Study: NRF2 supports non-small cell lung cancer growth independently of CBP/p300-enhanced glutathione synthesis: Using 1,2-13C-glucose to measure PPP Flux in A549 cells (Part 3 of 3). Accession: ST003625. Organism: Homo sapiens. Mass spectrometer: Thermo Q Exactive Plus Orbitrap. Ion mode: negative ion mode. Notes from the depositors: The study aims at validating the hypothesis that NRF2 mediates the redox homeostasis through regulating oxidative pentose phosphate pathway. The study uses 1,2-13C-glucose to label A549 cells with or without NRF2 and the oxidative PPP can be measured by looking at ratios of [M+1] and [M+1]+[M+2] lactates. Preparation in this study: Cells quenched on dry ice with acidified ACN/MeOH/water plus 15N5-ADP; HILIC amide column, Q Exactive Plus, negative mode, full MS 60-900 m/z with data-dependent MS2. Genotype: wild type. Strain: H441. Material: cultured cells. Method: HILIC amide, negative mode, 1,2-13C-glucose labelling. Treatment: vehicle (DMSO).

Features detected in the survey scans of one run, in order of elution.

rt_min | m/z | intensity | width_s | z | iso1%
2.29 | 166.017 | 4.3e6 | 8 | - | -
2.29 | 110.035 | 7.2e5 | 5 | - | -
2.29 | 242.961 | 6.3e5 | 19 | - | -
2.29 | 180.840 | 4.6e5 | 27 | - | -
2.29 | 184.036 | 3.6e5 | 7 | - | -
2.30 | 250.072 | 7.1e5 | 9 | - | -
2.30 | 249.977 | 1.6e6 | 172 | - | -
2.30 | 174.964 | 1.1e6 | 19 | 1 | 14
2.30 | 165.981 | 5.8e5 | 28 | - | -
2.30 | 238.913 | 4.1e5 | 24 | - | -
2.31 | 136.862 | 1.6e6 | 65 | - | -
2.31 | 274.132 | 6.8e5 | 5 | - | -
2.31 | 277.942 | 3.8e5 | 19 | - | -
2.31 | 302.066 | 1.5e6 | 8 | - | -
2.31 | 215.128 | 6.0e5 | 5 | 1 | 15
2.31 | 356.916 | 4.0e5 | 23 | - | -
2.32 | 196.072 | 4.5e5 | 7 | - | -
2.32 | 165.019 | 4.5e5 | 38 | - | -
2.32 | 134.896 | 3.6e5 | 4 | - | -
2.33 | 124.990 | 1.3e6 | 17 | - | -
2.33 | 278.938 | 6.8e5 | 20 | - | -
2.33 | 148.027 | 6.4e5 | 7 | - | -
2.34 | 112.050 | 1.4e6 | 8 | - | -
2.35 | 115.014 | 4.4e6 | 1 | - | -
2.35 | 258.135 | 1.5e6 | 3 | 1 | 16
2.35 | 266.998 | 4.2e5 | 14 | - | -
2.35 | 250.060 | 8.6e5 | 7 | - | -
2.35 | 304.064 | 5.4e5 | 7 | - | -
2.35 | 249.098 | 3.5e5 | 3 | - | -
2.37 | 379.201 | 4.6e6 | 3 | 1 | 20
2.37 | 325.214 | 1.4e6 | 3 | 1 | 18
2.37 | 275.104 | 3.7e5 | 4 | - | -
2.37 | 125.899 | 8.7e5 | 5 | - | -
2.37 | 137.986 | 8.4e5 | 21 | - | -
2.37 | 186.025 | 4.2e5 | 15 | - | -
2.37 | 97.003 | 3.4e5 | 6 | - | -
2.38 | 193.997 | 9.9e5 | 5 | - | -
2.38 | 187.061 | 8.8e5 | 26 | - | -
2.38 | 254.023 | 7.9e5 | 14 | - | -
2.38 | 278.975 | 6.5e5 | 24 | - | -
2.38 | 114.030 | 6.1e5 | 5 | - | -
2.38 | 248.963 | 4.9e5 | 22 | - | -
2.38 | 398.105 | 3.3e5 | 52 | - | -
2.38 | 324.086 | 3.3e5 | 7 | - | -
2.38 | 207.029 | 1.9e6 | 4 | 1 | 11
2.38 | 514.350 | 1.6e6 | 6 | 1 | 26
2.38 | 144.044 | 1.1e6 | 25 | - | -
2.38 | 222.990 | 5.1e5 | 22 | - | -
2.38 | 275.982 | 4.3e5 | 22 | - | -
2.38 | 125.899 | 9.0e5 | 11 | - | -
2.38 | 305.010 | 4.0e5 | 46 | - | -
2.38 | 255.135 | 3.8e5 | 18 | - | -
2.39 | 195.994 | 4.0e5 | 3 | - | -
2.39 | 248.846 | 3.9e5 | 19 | - | -
2.39 | 182.020 | 3.9e5 | 3 | - | -
2.39 | 96.921 | 1.5e6 | 23 | - | -
2.39 | 163.039 | 7.3e5 | 5 | - | -
2.40 | 281.055 | 7.0e5 | 7 | - | -
2.41 | 269.081 | 4.8e5 | 7 | - | -
2.42 | 183.015 | 6.9e5 | 3 | - | -
2.43 | 140.009 | 5.3e5 | 4 | - | -
2.43 | 329.923 | 5.3e5 | 35 | - | -
2.44 | 711.492 | 3.6e5 | 3 | 1 | 37
2.45 | 162.041 | 2.3e6 | 7 | 1 | 8
2.45 | 228.124 | 3.7e5 | 10 | - | -
2.46 | 192.061 | 3.4e5 | 29 | - | -
2.46 | 252.942 | 2.7e6 | 38 | - | -
2.46 | 332.916 | 8.7e5 | 32 | - | -
2.47 | 61.987 | 1.8e6 | 5 | - | -
2.47 | 302.928 | 4.5e5 | 22 | - | -
2.47 | 330.919 | 1.9e6 | 34 | - | -
2.47 | 190.054 | 1.8e6 | 30 | - | -
2.47 | 258.921 | 1.6e6 | 45 | - | -
2.47 | 234.931 | 7.9e5 | 41 | - | -
2.48 | 96.921 | 1.4e6 | 2 | - | -
2.48 | 248.986 | 4.9e5 | 105 | - | -
2.48 | 380.906 | 3.4e5 | 22 | - | -
2.49 | 254.939 | 1.1e6 | 38 | - | -
2.49 | 259.936 | 7.4e5 | 51 | - | -
2.49 | 314.906 | 4.7e5 | 41 | - | -
2.49 | 236.928 | 3.3e5 | 22 | - | -
2.49 | 312.909 | 1.1e6 | 39 | - | -
2.49 | 251.945 | 7.1e5 | 22 | - | -
2.50 | 249.101 | 3.6e5 | 4 | - | -
2.50 | 245.043 | 3.3e5 | 11 | - | -
2.50 | 331.919 | 5.0e5 | 32 | - | -
2.50 | 259.921 | 3.3e5 | 40 | - | -
2.50 | 212.033 | 7.0e5 | 7 | - | -
2.52 | 200.951 | 4.7e5 | 42 | - | -
2.52 | 197.957 | 1.8e6 | 42 | - | -
2.52 | 276.978 | 1.5e6 | 28 | - | -
2.52 | 199.953 | 7.9e5 | 42 | - | -
2.52 | 257.925 | 5.4e5 | 40 | - | -
2.52 | 253.942 | 5.2e5 | 22 | - | -
2.52 | 300.968 | 4.0e5 | 21 | - | -
2.52 | 248.848 | 3.6e5 | 4 | - | -
2.53 | 276.932 | 8.0e5 | 43 | - | -
2.56 | 112.014 | 2.3e6 | 7 | - | -
2.56 | 96.921 | 1.3e6 | 2 | - | -
2.56 | 60.016 | 4.8e6 | 1 | 1 | 2
2.57 | 124.990 | 1.3e6 | 5 | - | -
2.57 | 249.101 | 3.7e5 | 4 | - | -
2.57 | 61.987 | 2.0e6 | 5 | - | -
2.57 | 208.074 | 1.5e6 | 6 | - | -
2.57 | 170.083 | 5.5e5 | 8 | 1 | 15
2.57 | 210.071 | 4.8e5 | 5 | - | -
2.58 | 97.003 | 1.7e6 | 2 | - | -
2.58 | 125.899 | 5.3e5 | 2 | - | -
2.59 | 173.045 | 1.5e6 | 29 | 1 | 8
2.60 | 114.030 | 3.2e6 | 7 | - | -
2.60 | 97.003 | 1.9e6 | 3 | - | -
2.60 | 194.040 | 4.9e5 | 39 | - | -
2.60 | 158.033 | 3.8e5 | 5 | - | -
2.61 | 96.968 | 1.9e6 | 3 | - | -
2.61 | 96.921 | 1.5e6 | 2 | - | -
2.61 | 124.990 | 1.4e6 | 3 | - | -
2.61 | 150.041 | 1.4e6 | 7 | - | -
2.61 | 192.033 | 9.8e5 | 39 | - | -
2.61 | 61.987 | 1.9e6 | 2 | - | -
2.61 | 224.028 | 1.6e6 | 8 | - | -
2.61 | 125.899 | 5.6e5 | 7 | - | -
2.61 | 328.998 | 3.6e5 | 7 | - | -
2.62 | 193.013 | 1.3e6 | 7 | - | -
2.62 | 207.013 | 1.0e6 | 7 | - | -
2.62 | 195.010 | 4.6e5 | 7 | - | -
2.62 | 226.023 | 3.3e5 | 7 | - | -
2.63 | 197.807 | 5.8e5 | 21 | - | -
2.63 | 172.036 | 3.8e5 | 7 | - | -
2.63 | 163.006 | 6.4e5 | 7 | - | -
2.64 | 60.016 | 3.9e6 | 2 | - | -
2.64 | 173.020 | 1.1e6 | 6 | 1 | 9
2.64 | 251.094 | 4.4e5 | 6 | - | -
2.65 | 61.987 | 2.0e6 | 2 | - | -
2.65 | 215.023 | 6.7e5 | 7 | - | -
2.66 | 147.046 | 4.7e5 | 7 | - | -
2.66 | 195.810 | 4.1e5 | 26 | - | -
2.66 | 471.943 | 3.8e5 | 39 | - | -
2.67 | 157.027 | 6.2e5 | 7 | - | -
2.67 | 249.100 | 3.6e5 | 6 | - | -
2.67 | 96.921 | 1.4e6 | 4 | - | -
2.67 | 145.013 | 7.1e5 | 18 | - | -
2.67 | 286.912 | 3.7e5 | 46 | - | -
2.68 | 60.016 | 4.0e6 | 3 | - | -
2.70 | 61.987 | 2.0e6 | 3 | - | -
2.71 | 96.921 | 1.5e6 | 3 | - | -
2.71 | 201.113 | 4.6e5 | 5 | 1 | 11
2.71 | 231.055 | 4.4e5 | 6 | - | -
2.72 | 60.016 | 3.3e6 | 1 | - | -
2.72 | 202.108 | 5.7e5 | 5 | - | -
2.73 | 124.990 | 1.5e6 | 2 | - | -
2.74 | 96.921 | 1.6e6 | 5 | - | -
2.74 | 298.070 | 9.0e5 | 7 | 1 | 21
2.74 | 125.899 | 5.1e5 | 2 | - | -
2.74 | 167.020 | 3.4e5 | 38 | - | -
2.75 | 61.987 | 1.8e6 | 2 | - | -
2.75 | 201.053 | 4.9e5 | 8 | - | -
2.76 | 128.034 | 1.2e6 | 10 | - | -
2.78 | 125.899 | 4.2e5 | 2 | - | -
2.79 | 139.983 | 1.3e6 | 2 | - | -
2.79 | 261.055 | 6.4e5 | 7 | - | -
2.80 | 128.034 | 1.4e6 | 1 | - | -
2.81 | 61.017 | 1.3e6 | 2 | - | -
2.81 | 125.899 | 4.3e5 | 3 | - | -
2.82 | 60.016 | 3.1e6 | 1 | - | -
2.83 | 329.208 | 6.3e5 | 5 | - | -
2.84 | 139.984 | 2.1e6 | 5 | - | -
2.84 | 61.987 | 2.0e6 | 7 | - | -
2.84 | 232.925 | 4.6e5 | 40 | - | -
2.84 | 96.968 | 3.4e6 | 1 | - | -
2.84 | 60.016 | 3.2e6 | 1 | - | -
2.84 | 257.939 | 2.3e6 | 52 | - | -
2.84 | 128.034 | 1.8e6 | 1 | - | -
2.84 | 108.901 | 1.5e6 | 1 | - | -
2.84 | 134.046 | 1.4e6 | 16 | - | -
2.84 | 78.958 | 1.1e6 | 1 | - | -
2.84 | 110.898 | 9.1e5 | 1 | - | -
2.84 | 201.076 | 5.6e5 | 25 | - | -
2.84 | 158.081 | 4.8e5 | 7 | - | -
2.86 | 124.990 | 1.6e6 | 6 | - | -
2.88 | 128.034 | 2.1e6 | 3 | - | -
2.88 | 230.140 | 6.4e5 | 10 | - | -
2.88 | 60.016 | 3.0e6 | 1 | - | -
2.88 | 241.119 | 4.4e5 | 10 | 1 | 18
2.88 | 125.899 | 3.6e5 | 3 | - | -
2.89 | 70.945 | 1.0e6 | 22 | - | -
2.91 | 130.956 | 3.7e5 | 60 | - | -
2.92 | 112.998 | 5.3e5 | 18 | - | -
2.92 | 124.990 | 1.6e6 | 3 | - | -
2.92 | 399.262 | 9.3e5 | 4 | 1 | 22
2.94 | 128.034 | 2.7e6 | 4 | - | -
2.94 | 96.968 | 2.2e6 | 2 | - | -
2.94 | 61.987 | 1.8e6 | 4 | - | -
2.94 | 168.024 | 1.1e6 | 40 | - | -
2.95 | 166.017 | 4.6e6 | 43 | - | -
2.95 | 134.046 | 1.2e6 | 7 | - | -
2.96 | 60.016 | 2.7e6 | 4 | - | -
2.96 | 196.028 | 4.7e5 | 36 | - | -
2.97 | 124.990 | 1.8e6 | 4 | - | -
2.97 | 70.945 | 9.6e5 | 2 | - | -
2.97 | 132.945 | 3.6e5 | 1 | - | -
2.98 | 259.059 | 4.3e5 | 7 | - | -
2.98 | 130.041 | 3.4e5 | 3 | - | -
2.99 | 60.016 | 2.2e6 | 1 | - | -
2.99 | 112.003 | 3.4e5 | 5 | - | -
2.99 | 219.087 | 5.1e5 | 4 | 1 | 11
2.99 | 327.135 | 5.0e5 | 2 | 1 | 19
3.00 | 61.987 | 1.9e6 | 6 | - | -
3.00 | 267.074 | 5.0e5 | 6 | - | -
3.00 | 130.041 | 3.6e5 | 1 | - | -
3.01 | 60.016 | 2.0e6 | 1 | - | -
3.02 | 181.050 | 1.8e6 | 5 | 1 | 10
3.03 | 72.942 | 8.9e5 | 22 | - | -
3.04 | 261.128 | 3.4e5 | 3 | - | -
3.04 | 60.016 | 2.1e6 | 2 | - | -
3.05 | 124.990 | 1.9e6 | 5 | - | -
3.05 | 134.046 | 1.2e6 | 4 | - | -
3.05 | 130.041 | 4.9e5 | 3 | - | -
3.06 | 172.957 | 5.4e5 | 37 | - | -
3.06 | 70.945 | 1.1e6 | 6 | - | -
3.06 | 117.018 | 7.2e5 | 9 | - | -
3.07 | 61.987 | 1.7e6 | 1 | - | -
3.07 | 183.015 | 1.1e6 | 3 | 1 | 6
3.08 | 387.251 | 8.1e5 | 2 | 1 | 24
3.08 | 309.105 | 3.6e5 | 2 | - | -
3.09 | 99.925 | 7.9e5 | 26 | - | -
3.09 | 61.987 | 1.8e6 | 3 | - | -
3.09 | 78.958 | 1.5e6 | 1 | - | -
3.09 | 132.945 | 6.5e5 | 1 | - | -
3.09 | 174.946 | 5.8e5 | 2 | - | -
3.09 | 330.150 | 5.4e5 | 4 | 1 | 16
3.10 | 180.077 | 3.4e5 | 3 | - | -
3.10 | 526.350 | 4.1e6 | 2 | 1 | 30
3.10 | 174.045 | 2.0e6 | 2 | 1 | 6
3.10 | 224.067 | 1.7e6 | 4 | 1 | 13
3.10 | 70.945 | 1.2e6 | 2 | - | -
3.10 | 72.942 | 1.0e6 | 4 | - | -
3.10 | 294.032 | 7.2e5 | 3 | 1 | 14
3.11 | 90.018 | 5.5e5 | 15 | - | -
3.11 | 130.041 | 5.4e5 | 6 | - | -
3.11 | 275.104 | 9.8e5 | 2 | 1 | 17
3.12 | 162.838 | 4.8e5 | 11 | - | -
3.14 | 160.841 | 5.6e5 | 9 | - | -
3.14 | 126.986 | 3.6e5 | 3 | - | -
3.15 | 215.103 | 4.7e6 | 2 | 1 | 11
3.15 | 96.921 | 4.7e6 | 15 | - | -
3.15 | 259.112 | 3.7e6 | 3 | 1 | 13
3.15 | 117.018 | 1.2e6 | 5 | - | -
3.15 | 79.956 | 9.5e5 | 2 | - | -
3.15 | 150.997 | 7.9e5 | 2 | - | -
3.15 | 228.975 | 7.8e5 | 2 | - | -
3.15 | 312.157 | 7.6e5 | 2 | - | -
3.15 | 326.172 | 7.0e5 | 2 | - | -
3.15 | 197.129 | 7.0e5 | 2 | - | -
3.15 | 164.071 | 6.5e5 | 2 | - | -
3.15 | 163.024 | 6.3e5 | 3 | - | -
3.15 | 116.034 | 6.3e5 | 11 | - | -
3.15 | 222.077 | 6.1e5 | 2 | - | -
3.15 | 181.017 | 4.6e5 | 3 | - | -
3.15 | 171.077 | 4.1e5 | 2 | - | -
3.15 | 249.088 | 4.0e5 | 1 | - | -
3.15 | 209.961 | 3.8e5 | 2 | - | -
3.15 | 291.099 | 3.7e5 | 2 | - | -
3.15 | 139.998 | 3.6e5 | 2 | - | -
3.15 | 271.130 | 3.3e5 | 2 | - | -
3.15 | 155.082 | 3.2e5 | 1 | - | -
3.15 | 190.017 | 4.6e6 | 2 | 1 | 10
3.15 | 97.028 | 4.0e6 | 2 | - | -
3.15 | 218.103 | 3.9e6 | 2 | 1 | 12
3.15 | 100.039 | 3.1e6 | 2 | - | -
3.15 | 173.045 | 2.9e6 | 2 | - | -
3.15 | 180.033 | 2.6e6 | 2 | - | -
3.15 | 220.110 | 2.5e6 | 2 | - | -
3.15 | 115.039 | 2.5e6 | 2 | - | -
3.15 | 130.086 | 2.4e6 | 2 | - | -
3.15 | 112.039 | 2.1e6 | 2 | - | -
3.15 | 265.030 | 2.0e6 | 2 | - | -
3.15 | 114.019 | 1.6e6 | 2 | - | -
3.15 | 263.023 | 1.6e6 | 1 | - | -
3.15 | 182.040 | 1.5e6 | 2 | - | -
3.15 | 100.003 | 1.5e6 | 2 | - | -
3.15 | 129.018 | 1.4e6 | 2 | - | -
3.15 | 120.959 | 1.4e6 | 2 | - | -
3.15 | 70.029 | 1.3e6 | 2 | - | -
3.15 | 93.996 | 1.3e6 | 2 | - | -
3.15 | 72.992 | 1.2e6 | 2 | - | -
3.15 | 83.013 | 1.2e6 | 2 | - | -
3.15 | 226.968 | 1.2e6 | 2 | - | -
3.15 | 154.014 | 1.1e6 | 2 | - | -
3.15 | 232.046 | 1.0e6 | 2 | - | -
3.15 | 112.998 | 1.0e6 | 10 | - | -
3.15 | 259.130 | 9.8e5 | 2 | - | -
3.15 | 227.104 | 9.6e5 | 2 | - | -
3.15 | 115.087 | 9.5e5 | 2 | - | -
3.15 | 229.119 | 9.3e5 | 2 | - | -
3.15 | 258.110 | 9.2e5 | 2 | - | -
3.15 | 183.077 | 8.9e5 | 2 | - | -
3.15 | 140.034 | 8.7e5 | 2 | - | -
3.15 | 156.029 | 8.6e5 | 2 | - | -
3.15 | 171.040 | 8.3e5 | 2 | - | -
3.15 | 155.009 | 8.1e5 | 2 | - | -
3.15 | 114.046 | 7.9e5 | 2 | - | -
3.15 | 112.003 | 7.7e5 | 2 | - | -
3.15 | 120.011 | 7.5e5 | 2 | - | -
3.15 | 214.108 | 7.3e5 | 2 | - | -
3.15 | 110.024 | 7.3e5 | 2 | - | -
3.15 | 233.060 | 7.1e5 | 2 | - | -
3.15 | 185.056 | 7.1e5 | 2 | - | -
3.15 | 162.022 | 7.1e5 | 2 | - | -
3.15 | 170.045 | 6.5e5 | 2 | - | -
3.15 | 161.008 | 6.4e5 | 3 | - | -
3.15 | 239.104 | 6.4e5 | 2 | - | -
3.15 | 115.049 | 6.4e5 | 2 | - | -
3.15 | 284.125 | 6.4e5 | 2 | - | -
3.15 | 184.025 | 6.3e5 | 2 | - | -
3.15 | 257.078 | 6.3e5 | 2 | - | -
3.15 | 153.030 | 6.2e5 | 2 | - | -
3.15 | 175.061 | 6.2e5 | 2 | - | -
3.15 | 197.056 | 6.1e5 | 2 | - | -
3.15 | 219.051 | 6.0e5 | 2 | - | -
3.15 | 174.077 | 5.6e5 | 2 | - | -
3.15 | 169.025 | 5.5e5 | 2 | - | -
3.15 | 267.036 | 5.4e5 | 1 | - | -
3.15 | 137.035 | 5.3e5 | 3 | - | -
3.15 | 230.067 | 5.2e5 | 2 | - | -
3.15 | 96.044 | 5.2e5 | 2 | - | -
3.15 | 127.014 | 5.2e5 | 3 | - | -
3.15 | 158.009 | 4.8e5 | 2 | - | -
3.15 | 213.124 | 4.8e5 | 2 | - | -
3.15 | 113.035 | 4.8e5 | 3 | - | -
3.15 | 228.051 | 4.7e5 | 2 | - | -
3.15 | 214.035 | 4.6e5 | 1 | - | -
3.15 | 201.076 | 4.6e5 | 2 | - | -
3.15 | 160.007 | 4.4e5 | 2 | - | -
3.15 | 127.050 | 4.3e5 | 3 | - | -
3.15 | 157.025 | 4.2e5 | 3 | - | -
3.15 | 127.039 | 4.1e5 | 3 | - | -
3.15 | 184.061 | 3.9e5 | 3 | - | -
3.15 | 169.061 | 3.9e5 | 3 | - | -
3.15 | 141.030 | 3.8e5 | 3 | - | -
3.15 | 288.120 | 3.7e5 | 2 | - | -
3.15 | 161.045 | 3.5e5 | 3 | - | -
3.15 | 85.028 | 3.5e5 | 1 | - | -
3.15 | 192.992 | 3.4e5 | 1 | - | -
3.15 | 194.045 | 3.4e5 | 2 | - | -
3.15 | 164.029 | 3.2e5 | 2 | - | -
3.16 | 245.114 | 3.9e6 | 2 | 1 | 12
3.16 | 222.044 | 3.5e6 | 2 | - | -
3.16 | 183.004 | 3.4e6 | 2 | - | -
3.16 | 227.067 | 3.4e6 | 2 | 1 | 14
3.16 | 160.061 | 3.1e6 | 2 | - | -
3.16 | 203.056 | 3.0e6 | 2 | - | -
3.16 | 257.114 | 3.0e6 | 3 | 1 | 12
3.16 | 175.024 | 2.9e6 | 2 | - | -
3.16 | 201.051 | 2.8e6 | 2 | - | -
3.16 | 111.019 | 2.6e6 | 2 | - | -
3.16 | 192.024 | 2.6e6 | 2 | - | -
3.16 | 193.028 | 2.5e6 | 2 | - | -
3.16 | 80.964 | 1.7e6 | 2 | - | -
3.16 | 277.096 | 1.6e6 | 3 | - | -
3.16 | 98.024 | 1.5e6 | 3 | - | -
3.16 | 88.003 | 1.4e6 | 2 | - | -
3.16 | 172.024 | 1.4e6 | 2 | - | -
3.16 | 246.135 | 1.4e6 | 3 | - | -
3.16 | 87.008 | 1.3e6 | 29 | - | -
3.16 | 162.067 | 1.3e6 | 2 | - | -
3.16 | 186.040 | 1.2e6 | 2 | - | -
3.16 | 304.946 | 1.0e6 | 2 | - | -
3.16 | 251.034 | 9.8e5 | 2 | - | -
3.16 | 125.000 | 9.6e5 | 3 | - | -
3.16 | 103.014 | 9.5e5 | 2 | - | -
3.16 | 173.092 | 9.1e5 | 2 | - | -
3.16 | 158.045 | 8.9e5 | 2 | - | -
3.16 | 143.034 | 8.7e5 | 2 | - | -
3.16 | 202.035 | 8.4e5 | 2 | - | -
3.16 | 172.061 | 8.0e5 | 2 | - | -
3.16 | 195.945 | 7.6e5 | 2 | - | -
3.16 | 126.019 | 7.3e5 | 2 | - | -
3.16 | 113.023 | 7.2e5 | 2 | - | -
3.16 | 101.023 | 7.2e5 | 3 | - | -
3.16 | 75.008 | 7.1e5 | 6 | - | -
3.16 | 145.991 | 7.1e5 | 2 | - | -
3.16 | 99.008 | 6.7e5 | 3 | - | -
3.16 | 129.055 | 6.6e5 | 5 | - | -
3.16 | 71.013 | 6.4e5 | 12 | - | -
3.16 | 139.014 | 6.1e5 | 2 | - | -
3.16 | 306.953 | 6.1e5 | 2 | - | -
3.16 | 124.039 | 6.0e5 | 2 | - | -
3.16 | 215.056 | 6.0e5 | 3 | - | -
3.16 | 199.072 | 5.8e5 | 2 | - | -
3.16 | 227.031 | 5.8e5 | 2 | - | -
3.16 | 229.047 | 5.7e5 | 2 | - | -
3.16 | 225.051 | 5.5e5 | 2 | - | -
3.16 | 127.007 | 5.5e5 | 2 | - | -
3.16 | 212.056 | 5.5e5 | 2 | - | -
3.16 | 130.050 | 5.4e5 | 14 | - | -
3.16 | 271.057 | 5.2e5 | 2 | - | -
3.16 | 271.094 | 5.2e5 | 2 | - | -
3.16 | 202.072 | 5.1e5 | 2 | - | -
3.16 | 157.050 | 5.0e5 | 3 | - | -
3.16 | 203.092 | 4.8e5 | 2 | - | -
